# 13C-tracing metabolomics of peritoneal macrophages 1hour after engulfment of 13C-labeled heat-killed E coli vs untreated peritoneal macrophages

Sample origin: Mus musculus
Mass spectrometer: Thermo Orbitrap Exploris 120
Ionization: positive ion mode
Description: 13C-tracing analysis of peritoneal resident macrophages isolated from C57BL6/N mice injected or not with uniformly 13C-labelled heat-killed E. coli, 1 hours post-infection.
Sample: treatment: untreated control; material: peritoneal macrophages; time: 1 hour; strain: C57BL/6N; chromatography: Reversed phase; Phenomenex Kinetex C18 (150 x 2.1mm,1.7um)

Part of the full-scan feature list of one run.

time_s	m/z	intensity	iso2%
226	113.964	3.3e7	-
226	141.959	2.9e7	-
226	205.017	7.6e6	-
226	163.991	3.6e6	-
226	343.286	3.5e6	-
227	110.522	2.6e7	-
227	159.969	1.1e7	-
227	97.515	9.3e6	-
227	399.764	6.8e6	-
227	68.994	4.2e6	-
227	77.999	4.0e6	-
227	393.740	3.6e6	-
227	434.305	2.2e6	-
227	98.512	1.7e8	-
227	89.507	1.3e8	-
227	112.018	4.3e7	-
227	407.756	1.9e6	-
227	110.020	3.3e8	-
227	118.528	6.9e6	-
227	138.995	3.1e6	-
228	99.512	1.8e7	-
228	152.995	4.0e6	-
228	115.964	2.0e6	-
228	98.512	2.0e8	-
228	89.507	1.3e8	-
228	159.969	1.2e7	-
228	110.519	5.5e6	-
228	77.999	5.1e6	-
228	285.894	1.8e6	-
228	110.020	3.4e8	-
228	154.990	7.4e7	-
228	130.533	9.8e6	-
228	200.996	2.4e6	-
228	326.920	1.5e6	-
228	89.507	1.5e8	-
228	182.985	1.0e8	8
228	110.522	3.0e7	-
228	109.023	2.2e7	-
228	287.889	1.6e7	-
228	328.915	1.2e7	-
228	88.509	8.5e6	-
228	110.520	7.4e6	-
228	305.899	3.9e6	-
228	99.011	2.4e6	-
228	139.963	2.2e6	-
228	109.524	1.8e6	-
229	110.020	3.6e8	-
229	98.512	2.2e8	-
229	141.959	4.2e7	-
229	97.515	1.3e7	-
229	159.969	1.2e7	-
229	118.528	8.4e6	-
229	90.009	7.9e6	-
229	180.990	6.0e6	-
229	99.013	4.7e6	-
229	111.968	2.8e6	-
229	183.986	2.3e6	-
229	87.004	1.7e6	-
229	113.964	5.0e7	3
229	131.974	8.0e6	-
229	77.999	5.0e6	-
229	68.993	4.7e6	-
229	172.956	3.7e6	-
229	318.887	1.7e6	-
229	224.012	1.5e6	-
229	110.020	3.4e8	-
229	98.512	2.1e8	-
229	99.014	1.5e7	-
229	102.034	8.1e6	-
229	202.078	3.3e6	-
229	90.007	2.6e6	-
229	174.953	1.4e6	-
230	111.020	4.6e7	-
230	110.522	2.9e7	-
230	110.020	3.3e8	-
230	167.999	4.2e6	-
230	155.994	3.3e6	-
230	195.993	3.1e6	-
230	282.910	2.0e6	-
230	90.507	3.5e6	-
230	126.972	2.7e6	-
230	111.522	3.4e6	-
231	110.020	2.8e8	-
231	89.507	1.2e8	-
231	111.020	3.8e7	-
231	110.522	2.3e7	-
231	116.524	2.6e6	-
231	89.507	1.1e8	-
231	98.512	1.6e8	-
232	68.994	2.6e6	-
232	98.512	1.3e8	-
232	89.507	8.3e7	-
232	118.528	4.3e6	-
232	111.522	2.4e6	-
233	110.522	1.4e7	-
233	110.020	1.6e8	-
233	89.507	7.1e7	-
233	144.982	2.6e6	-
233	158.003	1.3e6	-
234	113.964	2.2e7	-
